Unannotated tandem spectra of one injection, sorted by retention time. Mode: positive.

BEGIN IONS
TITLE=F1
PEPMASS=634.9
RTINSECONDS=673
130.5 110
159.0 480
198.0 78
227.0 999
296.3 79
354.9 87
362.9 627
363.9 203
430.9 407
431.9 143
432.9 84
458.0 79
465.5 85
476.3 81
498.9 189
566.9 85
633.4 190
634.9 97
END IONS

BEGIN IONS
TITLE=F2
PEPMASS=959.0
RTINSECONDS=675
159.0 160
226.9 247
286.1 80
294.9 89
311.9 84
336.9 84
362.9 141
430.9 90
494.6 999
495.6 250
496.6 116
592.3 111
636.5 77
651.9 159
757.5 87
819.3 85
869.5 97
876.5 84
END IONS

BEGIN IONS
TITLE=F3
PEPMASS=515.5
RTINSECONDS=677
47.9 26
115.0 22
133.7 27
181.5 25
193.1 450
194.1 77
209.5 25
227.0 96
236.5 32
237.1 645
238.1 84
242.9 57
447.9 33
472.4 38
512.3 43
515.3 30
515.4 108
515.4 999
END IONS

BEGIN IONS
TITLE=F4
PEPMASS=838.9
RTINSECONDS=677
159.0 243
173.1 64
227.0 999
248.2 61
294.9 71
362.9 121
430.9 270
440.1 68
498.9 173
566.9 229
567.9 112
634.9 236
700.8 64
702.9 283
734.8 71
770.8 106
836.4 70
838.8 109
END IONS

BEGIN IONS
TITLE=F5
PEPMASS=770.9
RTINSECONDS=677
159.0 283
168.7 69
185.9 65
227.0 999
294.9 81
310.9 60
362.9 205
430.9 376
431.9 66
435.9 64
494.6 91
498.9 298
566.9 130
634.9 164
702.9 80
703.9 66
745.0 61
770.5 102
END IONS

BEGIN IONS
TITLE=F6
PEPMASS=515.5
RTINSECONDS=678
97.7 40
119.6 45
163.1 43
173.0 39
193.1 568
194.1 73
227.0 86
237.1 660
238.1 131
239.1 39
242.9 42
243.9 96
294.9 41
312.0 48
515.3 43
515.4 110
515.4 999
515.5 59
END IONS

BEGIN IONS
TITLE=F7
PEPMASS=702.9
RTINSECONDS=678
159.0 246
227.0 999
259.6 103
296.9 71
362.9 119
363.9 127
430.9 804
431.9 94
462.4 71
498.9 113
499.9 85
566.9 131
603.5 71
634.9 77
667.0 87
670.0 121
699.0 107
701.4 170
END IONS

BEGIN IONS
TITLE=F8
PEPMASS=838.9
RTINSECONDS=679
66.1 71
159.0 132
212.4 74
226.9 999
228.0 72
291.2 84
294.9 174
362.9 240
404.9 77
430.9 295
498.9 87
566.9 207
567.9 74
634.9 80
634.9 85
702.9 126
703.9 106
770.9 145
END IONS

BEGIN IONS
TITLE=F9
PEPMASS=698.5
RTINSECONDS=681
86.5 90
123.6 101
145.4 90
159.0 150
227.0 999
294.9 90
296.0 92
311.3 137
362.9 256
430.9 649
498.9 254
498.9 97
566.9 537
585.0 97
634.9 226
652.5 88
664.4 99
698.5 746
END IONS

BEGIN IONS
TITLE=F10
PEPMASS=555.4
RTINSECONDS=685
149.1 82
191.2 95
227.0 84
246.1 82
282.3 103
311.3 89
311.9 82
338.3 86
368.1 91
400.9 84
497.3 87
509.5 128
553.5 87
553.6 189
553.9 87
555.3 138
555.4 999
555.6 124
END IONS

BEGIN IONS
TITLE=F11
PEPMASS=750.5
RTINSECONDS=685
227.0 31
693.3 55
709.4 999
710.4 409
711.4 468
712.4 179
713.4 80
747.8 55
750.4 52
END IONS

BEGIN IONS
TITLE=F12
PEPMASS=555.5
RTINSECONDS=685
159.0 116
216.9 84
226.9 129
230.9 116
270.2 97
275.2 86
276.1 88
398.9 100
430.9 125
497.3 116
524.4 109
534.0 86
553.3 93
553.4 148
553.5 245
553.9 130
555.4 999
555.5 105
END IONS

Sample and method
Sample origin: Cyanobacteria
Instrument: maXis
Preparation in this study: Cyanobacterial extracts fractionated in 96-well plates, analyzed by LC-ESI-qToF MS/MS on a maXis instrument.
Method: LC-ESI-qToF MS/MS, maXis
Data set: Cyanobacteria
MassIVE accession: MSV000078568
